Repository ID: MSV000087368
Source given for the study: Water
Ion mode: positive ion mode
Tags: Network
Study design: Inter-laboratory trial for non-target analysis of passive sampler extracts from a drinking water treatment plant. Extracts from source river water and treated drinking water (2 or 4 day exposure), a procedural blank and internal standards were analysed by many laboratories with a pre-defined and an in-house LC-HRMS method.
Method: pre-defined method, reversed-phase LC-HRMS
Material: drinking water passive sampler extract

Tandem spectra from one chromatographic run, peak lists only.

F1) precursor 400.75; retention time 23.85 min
S, over 50%	327.0795	283.2603	283.2650	311.2903	311.2978	184.8867
M, 15 to 50%	283.2721	89.0581	164.9167	399.1773	369.1184	369.1238	311.3027	327.0668	215.1231	133.0848	311.2854	164.9221

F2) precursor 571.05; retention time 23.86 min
S, over 50%	133.0832	545.4041	89.0581	517.3473	561.3738
M, 15 to 50%	499.2414	327.1963	177.1117	546.4045	555.3003	371.2251	540.4486	531.2523	500.2456	518.3472	562.3721	562.3854
W, up to 15%	547.3532

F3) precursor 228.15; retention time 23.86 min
S, over 50%	77.0368	57.0692	88.0725	55.0523	190.9968	102.0881
M, 15 to 50%	89.0568	215.1251	91.0523	105.0669	81.0680	121.0985	67.0529	93.0673	207.0327	152.0588	102.0910	69.0692

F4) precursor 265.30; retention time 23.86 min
S, over 50%	256.2625
M, 15 to 50%	57.0681	257.2679
W, up to 15%	257.2634	88.0752	71.0845	257.2725	158.1532	102.0910	102.0881	116.1042	55.0533	69.0668	69.0692	74.0597	74.0573	257.2522	159.0796

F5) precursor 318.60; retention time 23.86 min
S, over 50%	312.3289
M, 15 to 50%	161.0938	312.3488	313.3296	312.3587	135.0418	312.3538
W, up to 15%	312.3662	89.0568	313.3693	311.1615	313.3594	311.1690	313.3171	57.0681	311.1516	313.3495	311.1566

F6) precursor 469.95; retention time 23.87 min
S, over 50%	457.3535
M, 15 to 50%	443.1808	387.1059	455.3083	443.3345	89.0568	459.1776	458.3507	444.1743	184.8867	164.9185	283.1752
W, up to 15%	133.0848

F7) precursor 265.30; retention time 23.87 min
S, over 50%	256.2626
M, 15 to 50%	57.0682
W, up to 15%	256.2761	257.2636	257.2681	88.0739	71.0845	102.0882	102.0910	158.1533	158.1497	81.0680	69.0692	74.0598	71.0810	116.1043	55.0523	83.0850

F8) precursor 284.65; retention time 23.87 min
S, over 50%	89.0581
M, 15 to 50%	57.0682	279.0940	133.0849	201.0434	95.0838	69.0680	81.0693	55.0513	250.9643	135.1120	266.9931	282.2784
W, up to 15%	83.0838	121.0986	62.9964	164.9203	67.0518

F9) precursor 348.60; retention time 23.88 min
S, over 50%	210.1083	327.0797	327.0721
M, 15 to 50%	326.9680	326.9604	203.0507	326.9553	164.9167	73.0473	192.0985	57.0671	327.9663	192.0946	89.0608	335.1156	71.0822	328.0807	133.0816

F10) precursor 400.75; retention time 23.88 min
S, over 50%	283.2651	311.2930	327.0797	164.9185	399.1719	311.3004	283.2699	399.1832	164.9149
M, 15 to 50%	164.9240	399.1776	89.0581	369.1213	369.1159	369.1267	184.8868	385.2881	184.8811

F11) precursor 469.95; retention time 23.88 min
S, over 50%	457.3507	443.1751
M, 15 to 50%	443.1958	387.1144	458.3540	459.1718	455.3116	444.1746	164.9185	443.3288
W, up to 15%	388.1205	455.2966

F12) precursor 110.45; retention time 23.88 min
S, over 50%	58.0640	55.0533	77.0368	62.9284	67.0530	65.0372	79.0533	91.0537
M, 15 to 50%	80.9720	93.0430	51.0219	59.0728	59.0707	81.0680	53.0359	64.9263	69.0435	66.0327

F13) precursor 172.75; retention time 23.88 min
S, over 50%	67.0530	55.0533
M, 15 to 50%	79.0533	109.0994	91.0524	79.0508	57.0682	81.0693	93.0673
W, up to 15%	77.0368	95.0825	107.0838	62.9273	69.0669	83.0838	65.0383	89.0581	69.0692

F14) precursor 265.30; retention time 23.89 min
S, over 50%	256.2648
M, 15 to 50%	57.0692
W, up to 15%	256.2761	257.2658	71.0834	88.0726	88.0752	71.0857	102.0896	158.1515	158.1480	131.0827	69.0680	55.0523	67.0518	257.2568	116.1028	83.0825

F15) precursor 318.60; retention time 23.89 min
S, over 50%	312.3291
M, 15 to 50%	312.3490	161.0939	135.0419	313.3372
W, up to 15%	89.0595	311.1642	313.3645	57.0692	116.1043	162.0985	133.0816	133.0914	232.0749	71.0845	314.3394	314.3270	60.0794

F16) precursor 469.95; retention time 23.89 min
S, over 50%	457.3477	89.0595	443.1840	133.0849
M, 15 to 50%	283.1754	443.1988	387.1172	458.3480	459.1779	455.3146	444.1805	164.9203	439.2033

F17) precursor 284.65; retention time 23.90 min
S, over 50%	89.0581
M, 15 to 50%	201.0432	57.0681	97.0997	133.0864	267.0044	81.0692	279.0915	69.0692	95.0838	282.2806	55.0523	107.0838	121.0985	164.9166	250.9664
W, up to 15%	83.0824	109.0993

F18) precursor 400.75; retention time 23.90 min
S, over 50%	327.0769	283.2603	164.9184	327.0820	311.2903	311.2953	311.3002	283.2697
M, 15 to 50%	89.0581	164.9239	385.2879	180.8962	133.0848	89.0554	399.1745	383.3257	369.1184	369.1319

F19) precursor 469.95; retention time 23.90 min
S, over 50%	457.3505	443.1778
M, 15 to 50%	387.1170	459.1776	443.3345	458.3537	455.3113	444.1772	283.1752	164.9221
W, up to 15%	455.3263

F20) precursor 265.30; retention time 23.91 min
S, over 50%	256.2625
M, 15 to 50%	57.0681	257.2634
W, up to 15%	88.0752	257.2724	102.0910	158.1514	71.0845	71.0821	102.0867	158.1549	55.0523	88.0804	256.2872	67.0552	81.0692	257.2544	69.0680

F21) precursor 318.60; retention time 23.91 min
S, over 50%	312.3265
M, 15 to 50%	312.3438	161.0956	312.3538	312.3488	312.3587	135.0434	312.3661	313.3296	313.3246
W, up to 15%	313.3395	313.3668	313.3445	311.1615	89.0594	311.1739	313.3544	311.1665

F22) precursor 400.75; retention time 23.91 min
S, over 50%	327.0744	311.2878	283.2626
M, 15 to 50%	311.3002	369.1238	164.9148	283.2532	164.9203	327.0896	399.1745	311.3076	109.0978	133.0832	383.3257	184.8829	311.3151	283.2791	385.2356

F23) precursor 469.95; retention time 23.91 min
S, over 50%	457.3475	443.1837	387.1170
M, 15 to 50%	283.1752	458.3507	89.0594	443.3315	133.0848	455.3143	459.1746	444.1772	164.9166	388.1119	57.0671

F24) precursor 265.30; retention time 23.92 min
S, over 50%	256.2624
M, 15 to 50%	256.2736	57.0692	257.2679
W, up to 15%	102.0881	88.0738	257.2589	71.0821	71.0845	158.1514	55.0533	69.0668	256.2826	74.0573	81.0692	159.0778	81.0667	256.2939

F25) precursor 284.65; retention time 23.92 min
S, over 50%	89.0581
M, 15 to 50%	133.0848	57.0671	201.0472	266.9998	81.0679	69.0680	279.0938	67.0529	109.0993	250.9663
W, up to 15%	55.0543	95.0837	71.0821	282.2735	164.9220	282.2169	83.0824

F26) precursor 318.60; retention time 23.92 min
S, over 50%	312.3289	312.3413	161.0937
M, 15 to 50%	312.3512	312.3463	312.3587	313.3295	135.0417	312.3661	313.3345
W, up to 15%	89.0554	313.3618	311.1639	313.3568	311.1689	89.0581	57.0681	313.3693

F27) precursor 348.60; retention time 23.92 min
S, over 50%	210.1102	327.0769
M, 15 to 50%	326.9601	326.9652	89.0567	192.0984	203.0506	327.0870	164.9166	328.9608	184.8867	164.9220	331.2027	192.0925	328.0779	98.9831	211.1105	81.0692

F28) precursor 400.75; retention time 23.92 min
S, over 50%	327.0743	283.2602	164.9184	311.2977	311.2903	327.0820	399.1829
M, 15 to 50%	89.0581	369.1264	109.1008	184.8867	399.1689	376.3164	369.1156	109.0964	311.2828	385.2327	385.2961

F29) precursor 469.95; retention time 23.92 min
S, over 50%	457.3444	443.1777
M, 15 to 50%	387.1224	458.3537	459.1715	459.1866	443.3285	455.3142	164.9202	89.0594	444.1831	133.0848
W, up to 15%	283.1728

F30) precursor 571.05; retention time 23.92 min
S, over 50%	517.3440	499.2350	545.4008
M, 15 to 50%	561.3704	518.3566	555.3068	518.3439	561.3970	500.2424	531.2393	133.0815	531.3784	443.1807	327.1988	547.2415	89.0581	517.3727	546.3978

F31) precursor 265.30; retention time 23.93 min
S, over 50%	256.2646
M, 15 to 50%	57.0681	257.2679
W, up to 15%	102.0895	88.0738	71.0845	158.1514	71.0821	256.2916	116.1072	55.0523	69.0692	256.2444	67.0506	69.0668	81.0679	93.0700	74.0597

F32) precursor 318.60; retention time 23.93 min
S, over 50%	312.3289	312.3339	161.0955
M, 15 to 50%	312.3488	312.3562	135.0417	135.0450	313.3295	312.3661	313.3245	313.3643
W, up to 15%	313.3370	311.1639	311.1714	311.1590	60.0783	57.0692	313.3444

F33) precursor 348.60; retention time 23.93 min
S, over 50%	210.1081	210.1122	327.0794
M, 15 to 50%	327.0743	327.0845	326.9626	326.9677	203.0486	192.0984	326.9779	164.9184	57.0671	327.9712	331.2180	328.9608	203.0546	89.0581	73.0460

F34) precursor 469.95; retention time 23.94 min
S, over 50%	457.3504
M, 15 to 50%	443.1777	458.3477	387.1059	89.0581	283.1728	133.0864	457.3234	455.3142
W, up to 15%	443.3373	459.1775	164.9166	444.1801	459.3640

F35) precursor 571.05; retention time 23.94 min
S, over 50%	517.3503	499.2413
M, 15 to 50%	555.3035	545.4040	133.0848	555.3167	561.3870	561.3704	531.2587	443.1807	518.3630	164.9148	546.4044	326.8180	515.2579	164.9220	500.2455	89.0581

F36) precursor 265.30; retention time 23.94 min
S, over 50%	256.2647
M, 15 to 50%	57.0692
W, up to 15%	257.2680	71.0845	88.0752	102.0881	88.0726	102.0910	257.2612	158.1532	55.0533	116.1057	158.1567	69.0669	158.1497	256.2962	69.0704	109.1008

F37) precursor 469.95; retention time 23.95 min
S, over 50%	457.3506
M, 15 to 50%	443.1720	133.0848	387.1143	458.3568	283.1753	89.0594
W, up to 15%	459.1837	443.3257	164.9203	455.3114	177.1099	444.1803

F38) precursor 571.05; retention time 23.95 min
S, over 50%	499.2446	517.3538	545.3976	133.0848
M, 15 to 50%	561.3872	518.3569	555.3070	327.1989	89.0594	531.2589	184.8867	500.2300	180.8905	519.3513	177.1099	164.9203	443.1779	547.2187

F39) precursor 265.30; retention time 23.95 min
S, over 50%	256.2625
M, 15 to 50%	57.0692	88.0739	257.2635
W, up to 15%	71.0833	257.2590	102.0896	55.0533	71.0810	102.0867	158.1532	74.0573	107.0823	116.1027	69.0680	71.0881	95.0824	81.0667

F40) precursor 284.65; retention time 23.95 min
S, over 50%	89.0581	89.0608
M, 15 to 50%	201.0433	57.0682	279.0915	133.0848	69.0692	201.0393	201.0532
W, up to 15%	69.0669	282.2783	149.0189	95.0852	149.0223	250.9664	55.0554	71.0845	177.1080

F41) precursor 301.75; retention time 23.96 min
S, over 50%	161.0938	135.0402
M, 15 to 50%	177.0501
W, up to 15%	57.0671	91.0510	67.0518	91.0550	109.1008	81.0705	109.0964	109.0979	212.2339	184.8886	105.0309	177.0557	121.0985	164.9167	164.9203

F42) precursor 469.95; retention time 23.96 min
S, over 50%	457.3536
M, 15 to 50%	443.1779	387.1143	458.3539
W, up to 15%	443.3316	164.9167	459.1777	455.3114	444.1803	133.0832	89.0594

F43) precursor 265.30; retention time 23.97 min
S, over 50%	256.2624
M, 15 to 50%	57.0681	257.2679
W, up to 15%	257.2612	88.0739	71.0833	102.0895	102.0867	257.2769	158.1514	55.0533	69.0692	116.1072	158.1549	67.0529	74.0585	241.0695	109.0978

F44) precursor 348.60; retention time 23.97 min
S, over 50%	210.1081
M, 15 to 50%	327.0744	327.0820	326.9627	57.0692	164.9202	57.0671	184.8867	324.3281	203.0526	192.0984	192.0925	328.0805	71.0833	328.9660	91.0510	327.9636	326.9550

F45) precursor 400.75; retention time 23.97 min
S, over 50%	311.2952	283.2650	327.0769	283.2602	283.2697	164.9184	311.2853	327.0667	164.9220
M, 15 to 50%	399.1717	184.8886	327.0921	133.0848	284.2676	180.8943	369.1318	311.3051	388.3996

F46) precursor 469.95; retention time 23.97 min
S, over 50%	457.3504
M, 15 to 50%	443.1837	458.3507	283.1752	387.1086	133.0832	89.0581
W, up to 15%	455.3202	443.3403	444.1802	459.1745	164.9202	443.3255	239.1466	177.1079

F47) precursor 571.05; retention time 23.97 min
S, over 50%	499.2382	517.3440	555.3002	133.0848
M, 15 to 50%	519.3511	545.3942	531.2652	500.2361	327.2039	500.2487	89.0581	561.3737	531.2393	518.3567	164.9202	177.1079	556.3129	547.3597

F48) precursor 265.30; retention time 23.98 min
S, over 50%	256.2602
M, 15 to 50%	57.0681	256.2737	257.2634	257.2679
W, up to 15%	88.0739	88.0712	102.0895	257.2724	256.2804	71.0833	158.1496	55.0523	256.2849	158.1532	81.0680	69.0680	109.0993

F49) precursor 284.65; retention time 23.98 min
S, over 50%	89.0581	201.0452	57.0692
M, 15 to 50%	81.0705	279.0891	69.0680	250.9708	164.9184	71.0845	133.0848	266.9952	95.0824	83.0824	267.0044	282.2711	109.0993	55.0533	67.0529

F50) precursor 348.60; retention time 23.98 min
S, over 50%	210.1081
M, 15 to 50%	326.9652	328.9583	327.0794	327.0744	326.9703	326.9576	164.9184	327.0871	57.0692	109.0993	327.9636	328.9532	69.0668	331.1976	184.8905	328.9634	328.9685

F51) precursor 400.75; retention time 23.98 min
S, over 50%	327.0693	311.2928	311.3002	283.2626	327.0769	164.9202
M, 15 to 50%	327.0820	399.1801	184.8867	184.8829	369.1237	399.1745	327.0871	283.2720	383.3174	107.0808	57.0713	180.8905

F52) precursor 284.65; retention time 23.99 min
S, over 50%	89.0581	89.0554
M, 15 to 50%	57.0681	201.0452	266.9952	279.0891	69.0680	133.0832	55.0533	81.0680	133.0880	268.9784	267.0044	83.0837	250.9597	109.0993	279.0844	282.2782

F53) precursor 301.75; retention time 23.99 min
S, over 50%	161.0938
M, 15 to 50%	135.0418	135.0450	135.0385	161.1044
W, up to 15%	177.0519	55.0523	105.0683	57.0671	91.0523	135.0516	109.0978	133.0977	95.0865	164.9220	212.2338	107.0823	81.0692

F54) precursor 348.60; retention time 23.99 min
S, over 50%	210.1122	210.1061	326.9677	327.0794
M, 15 to 50%	327.0871	164.9166	192.0984	326.9601	184.8867	324.3256	328.0831	327.9585	328.9558	338.3431	210.1224	328.0780	331.2078	98.9845

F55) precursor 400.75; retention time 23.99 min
S, over 50%	283.2602	327.0845	311.2903	164.9184	283.2555	311.2977	327.0718	327.0769
M, 15 to 50%	399.1689	369.1210	385.2851	369.1291	184.8829	399.1829	399.1997	184.8867	73.0484	311.3076

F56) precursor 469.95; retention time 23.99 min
S, over 50%	457.3474
M, 15 to 50%	443.1807	458.3477	387.1114
W, up to 15%	455.3142	459.1806	443.3315	164.9166	89.0594	283.1752	184.8886	447.3604	444.1772	388.1119

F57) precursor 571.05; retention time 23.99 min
S, over 50%	517.3472	499.2414	517.3663	545.4008	561.3937
M, 15 to 50%	531.2264	555.3035	518.3599	500.2424	531.2523	547.2317	164.9202	133.0848	89.0581	443.1896	546.4011	531.3785

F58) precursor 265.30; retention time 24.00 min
S, over 50%	256.2624
M, 15 to 50%	57.0692	88.0739	257.2634
W, up to 15%	102.0881	71.0845	71.0821	257.2747	257.2567	69.0692	158.1496	55.0523	116.1042	74.0561	69.0668	116.1072	67.0529	95.0810

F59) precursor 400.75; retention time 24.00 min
S, over 50%	283.2650	327.0820	327.0769	311.2903	369.1237	311.2977	311.2828
M, 15 to 50%	164.9148	283.2720	399.1801	399.1745	184.8829	133.0815	73.0448	385.2934	373.2347	184.8867	133.0848

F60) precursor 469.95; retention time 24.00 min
S, over 50%	457.3444
M, 15 to 50%	443.1807	458.3567	387.1059	283.1728
W, up to 15%	459.1746	443.3344	89.0568	133.0848	455.3112	444.1683	164.9166	388.1230	444.1891	184.8886	239.1531	456.3213

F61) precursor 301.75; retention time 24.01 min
S, over 50%	161.0938	135.0418
W, up to 15%	57.0703	177.0538	91.0510	57.0671	71.0845	177.0501	109.0964	69.0680	67.0529	91.0537	164.9167	135.1136	95.0824	298.3066	69.0657	298.3405

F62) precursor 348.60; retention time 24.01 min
S, over 50%	210.1062	327.0795
M, 15 to 50%	326.9653	326.9602	326.9704	184.8867	192.0984	203.0486	327.9662	164.9203	327.9586	164.9149	328.0781	203.0526	331.2079	73.0460	57.0671	89.0581

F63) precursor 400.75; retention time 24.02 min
S, over 50%	283.2627	327.0770	89.0581	311.2978
M, 15 to 50%	133.0832	164.9185	184.8905	57.0682	369.1211	200.8622	399.1802	171.1342	383.3313	328.0806	385.2852

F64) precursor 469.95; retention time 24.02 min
S, over 50%	457.3506
M, 15 to 50%	443.1808	458.3598	387.1115	443.1986	455.3144
W, up to 15%	89.0568	459.1747	459.1927	443.3316	443.2133	164.9185	283.1729	447.3576	444.1803	57.0671

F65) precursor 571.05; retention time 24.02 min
S, over 50%	499.2321	133.0832	89.0581	517.3537	555.3004	327.2065	177.1117
M, 15 to 50%	531.2395	545.3943	500.2426	164.9167	561.3772	371.2332	518.3632	184.8886	547.3632	180.8905	547.2252

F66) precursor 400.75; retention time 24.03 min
S, over 50%	327.0795	283.2627	327.0745	311.2953	283.2579	164.9185	327.0694	164.9239	283.2697	171.1379
M, 15 to 50%	184.8867	109.0964	399.1830	284.2629	399.1774	200.8582	180.8887	369.1238

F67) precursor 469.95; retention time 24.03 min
S, over 50%	457.3535
M, 15 to 50%	443.1779	458.3508	443.2015	387.1143
W, up to 15%	443.3405	164.9185	455.3144	441.2679	459.1807	444.1773	457.2935

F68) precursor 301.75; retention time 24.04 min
S, over 50%	161.0956	135.0418
M, 15 to 50%	135.0450	161.1027	135.0499	57.0671
W, up to 15%	91.0523	177.0519	91.0496	146.0706	177.0482	212.2338	81.0680	83.0824	69.0668	164.9185	109.0993	164.9221

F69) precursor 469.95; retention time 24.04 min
S, over 50%	457.3535
M, 15 to 50%	443.1808	458.3538	387.1142	444.1773
W, up to 15%	455.3113	443.3286	184.8867	459.1776	164.9203	441.2560	164.9131	133.0864	89.0568	180.8943	444.3430	388.1175

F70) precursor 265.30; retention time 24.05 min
S, over 50%	256.2625
M, 15 to 50%	57.0682	257.2679
W, up to 15%	88.0739	257.2635	102.0910	257.2589	88.0765	71.0833	158.1550	55.0523	74.0585	158.1514	116.1057	69.0680	67.0518	83.0850	85.0983

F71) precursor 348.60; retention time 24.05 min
S, over 50%	210.1061	327.0744
M, 15 to 50%	327.0820	326.9729	326.9627	326.9576	327.0693	164.9167	210.0980	57.0682	328.9507	192.0984	69.0692	164.9221	123.1167	192.0945	73.0448	109.0978

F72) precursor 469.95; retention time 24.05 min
S, over 50%	457.3535
M, 15 to 50%	443.1808	458.3538	441.2620	387.1142	457.3265
W, up to 15%	164.9185	459.1776	444.1921	443.3374	459.3491	442.2740	455.3113	443.3227	388.1147	133.0832

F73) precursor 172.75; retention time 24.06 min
S, over 50%	57.0692	171.1362	73.0269
M, 15 to 50%	67.0530	55.0533
W, up to 15%	101.0582	109.1008	91.0524	109.0979	79.0533	81.0680	77.0368	99.0419	62.9262	93.0687	129.0893	58.0715	107.0838

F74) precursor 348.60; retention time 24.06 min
S, over 50%	210.1083	210.1144
M, 15 to 50%	326.9629	327.0797	327.0721	326.9680	327.0873	184.8887	203.0507	327.0670	327.9663	57.0703	192.0985	164.9185	109.0979	81.0693	192.0927	73.0437
